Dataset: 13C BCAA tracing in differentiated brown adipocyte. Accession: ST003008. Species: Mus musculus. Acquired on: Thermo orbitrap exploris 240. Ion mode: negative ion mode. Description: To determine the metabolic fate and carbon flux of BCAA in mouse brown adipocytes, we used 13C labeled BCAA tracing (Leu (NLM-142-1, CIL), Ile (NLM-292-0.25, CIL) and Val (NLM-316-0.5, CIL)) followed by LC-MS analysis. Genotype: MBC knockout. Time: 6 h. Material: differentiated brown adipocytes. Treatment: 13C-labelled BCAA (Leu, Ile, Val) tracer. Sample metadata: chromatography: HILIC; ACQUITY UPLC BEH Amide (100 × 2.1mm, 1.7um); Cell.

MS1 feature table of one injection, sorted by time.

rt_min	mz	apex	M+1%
9.94	112.986	8.1e5	-
9.94	254.882	2.4e5	-
9.94	287.912	7.3e4	-
9.95	235.182	2.7e5	15
9.95	254.961	2.6e5	-
9.95	209.934	1.4e5	-
9.95	370.868	1.2e5	24
9.95	78.919	8.9e4	-
9.97	210.932	5.8e5	-
9.97	191.020	4.4e5	15
9.97	252.884	2.4e5	-
9.99	394.974	2.4e5	11
9.99	472.952	6.4e4	-
10.01	135.945	5.2e5	4
10.01	196.994	5.1e5	-
10.01	179.038	2.8e5	-
10.01	414.875	2.6e5	31
10.01	162.956	1.8e5	-
10.01	234.914	7.3e4	-
10.01	330.902	6.3e4	-
10.01	413.879	6.2e4	-
10.02	474.842	2.3e5	33
10.02	252.924	1.6e5	-
10.02	348.934	1.1e5	29
10.02	473.846	6.2e4	-
10.04	396.865	1.5e5	31
10.04	396.970	9.2e4	-
10.04	164.951	7.3e4	-
10.04	500.905	6.4e4	-
10.05	184.938	1.3e5	-
10.05	96.960	8.8e4	-
10.08	338.895	1.6e5	-
10.09	418.901	2.3e5	-
10.12	181.009	1.1e5	-
10.15	94.981	5.6e5	-
10.15	340.924	1.9e5	-
10.16	335.902	2.7e5	-
10.16	162.956	1.0e5	-
10.19	112.986	6.8e5	-
10.19	518.850	6.3e4	42
10.20	360.934	9.8e4	-
10.22	94.981	8.1e5	-
10.22	337.898	2.3e5	11
10.26	257.925	8.6e4	-
10.27	440.872	1.3e5	-
10.29	417.905	7.8e4	-
10.30	258.921	3.3e5	-
10.32	276.932	6.7e5	-
10.32	380.905	2.4e5	-
10.32	277.931	1.2e5	-
10.33	275.935	1.8e5	-
10.34	439.876	7.3e4	-
10.36	278.928	6.7e4	-
10.39	343.898	1.2e5	21
10.39	404.941	8.4e4	-
10.39	381.905	6.5e4	-
10.40	241.001	1.1e5	-
10.43	379.909	1.1e5	-
10.43	100.021	6.4e4	-
10.44	146.966	7.1e5	-
10.46	119.017	6.7e5	-
10.46	91.040	5.4e5	-
10.46	137.941	2.9e5	-
10.46	198.954	1.4e5	-
10.47	339.927	9.0e5	-
10.47	356.941	2.8e5	-
10.47	338.930	2.2e5	-
10.47	383.934	1.6e5	26
10.47	303.001	8.8e4	-
10.47	381.974	7.3e4	-
10.47	407.970	7.1e4	21
10.48	146.966	8.2e5	-
10.48	303.997	3.2e5	10
10.48	330.919	1.6e5	24
10.48	279.961	1.3e5	-
10.48	341.924	9.3e4	-
10.48	382.938	8.3e4	-
10.48	461.912	7.0e4	30
10.48	316.890	6.6e4	30
10.51	91.040	8.9e5	-
10.51	300.968	3.9e5	-
10.51	179.038	3.4e5	-
10.51	301.968	6.5e4	-
10.52	222.991	8.5e4	-
10.54	96.977	4.5e5	-
10.54	299.972	1.1e5	-
10.54	132.996	7.2e4	-
10.54	257.016	6.7e4	-
10.55	71.014	9.3e4	-
10.55	194.940	6.6e4	-
10.57	137.941	6.7e5	-
10.57	151.007	1.6e5	9
10.58	154.947	5.1e5	-
10.58	182.989	2.1e5	-
10.58	156.999	1.1e5	-
10.59	89.024	7.6e5	-
10.61	193.054	7.9e4	-
10.62	137.941	7.6e5	-
10.62	121.030	2.2e5	-
10.63	179.038	3.0e5	-
